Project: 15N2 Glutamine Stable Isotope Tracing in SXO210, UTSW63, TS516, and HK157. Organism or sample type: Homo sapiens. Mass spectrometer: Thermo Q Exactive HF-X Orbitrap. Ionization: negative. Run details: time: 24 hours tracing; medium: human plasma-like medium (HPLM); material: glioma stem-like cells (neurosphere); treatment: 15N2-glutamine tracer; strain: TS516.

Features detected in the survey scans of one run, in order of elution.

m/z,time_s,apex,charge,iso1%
194.956,793,4.3e4,-,-
101.079,793,3.6e4,-,-
155.037,793,3.6e4,-,-
156.991,796,6.8e5,-,-
400.924,796,3.9e4,-,-
141.013,796,3.6e4,-,-
201.025,797,1.1e5,-,-
169.031,798,7.9e4,-,-
412.863,800,5.7e4,-,-
168.985,802,6.3e4,-,-
146.046,802,4.1e4,-,-
116.952,802,3.7e4,-,-
572.843,803,1.0e5,-,-
119.037,804,4.0e4,-,-
494.866,806,5.1e4,-,-
378.932,806,3.6e4,-,-
141.020,806,3.4e4,-,-
388.892,807,2.6e5,-,-
371.880,807,5.5e4,-,-
384.960,807,5.3e4,-,-
154.947,810,4.2e5,-,-
173.104,811,4.5e5,-,-
131.082,811,9.8e4,-,-
217.029,812,2.3e5,-,-
255.107,812,1.1e5,-,-
224.845,812,5.8e4,-,-
156.991,813,6.5e5,-,-
139.007,813,6.1e4,-,-
354.921,813,3.8e4,-,-
174.107,814,4.1e4,-,-
372.878,816,4.6e4,-,-
408.907,816,4.5e4,-,-
312.911,816,3.8e4,-,-
141.048,817,4.2e4,-,-
99.006,818,5.1e5,-,-
238.891,818,1.7e5,-,-
96.977,818,3.8e4,-,-
263.035,819,6.5e4,-,-
389.891,820,7.1e4,-,-
534.887,820,4.6e4,-,-
260.873,820,4.0e4,-,-
179.009,820,3.7e4,-,-
414.888,820,3.5e4,-,-
156.991,821,7.1e5,-,-
178.972,821,4.6e4,-,-
72.009,823,3.9e4,-,-
101.042,823,3.7e4,-,-
154.966,823,3.5e4,-,-
370.881,824,2.4e5,-,-
392.917,824,1.0e5,-,-
384.960,824,5.4e4,-,-
119.011,824,4.6e4,-,-
384.834,824,4.1e4,-,-
478.892,824,3.8e4,-,-
396.889,825,6.8e4,-,-
311.914,825,5.1e4,-,-
332.951,826,4.9e4,-,-
140.986,826,4.9e4,-,-
352.883,826,4.2e4,-,-
149.009,826,4.2e4,-,-
410.987,826,4.0e4,-,-
169.029,827,8.1e4,-,-
194.910,827,5.4e4,-,-
370.935,830,7.1e4,-,-
164.011,830,5.5e4,-,-
171.066,830,3.9e4,-,-
594.825,830,3.7e4,-,-
385.114,832,4.4e4,-,-
224.847,832,4.0e4,-,-
154.966,832,3.4e4,-,-
432.898,833,3.9e4,-,-
137.018,833,3.4e4,-,-
470.894,834,9.6e4,-,-
490.840,834,7.7e4,-,-
434.928,835,6.6e4,-,-
116.071,835,3.7e4,-,-
156.991,837,6.9e5,-,-
299.002,837,6.4e4,-,-
550.861,837,5.7e4,-,-
407.902,838,2.6e5,-,-
510.876,838,6.6e4,1,32
101.024,839,2.5e5,-,-
410.928,839,7.2e4,-,-
448.871,839,4.7e4,-,-
99.006,840,5.2e5,-,-
488.905,840,4.5e4,-,-
234.921,840,3.8e4,-,-
352.925,841,1.3e5,-,-
140.986,841,5.5e4,-,-
250.947,842,5.8e5,-,-
222.028,842,9.2e4,-,-
178.972,842,5.1e4,-,-
232.937,844,1.5e5,-,-
474.866,844,1.1e5,1,27
120.972,844,6.1e4,-,-
334.969,844,4.5e4,-,-
392.863,844,4.0e4,-,-
141.020,844,4.0e4,-,-
191.023,844,3.9e4,-,-
390.888,844,3.9e4,-,-
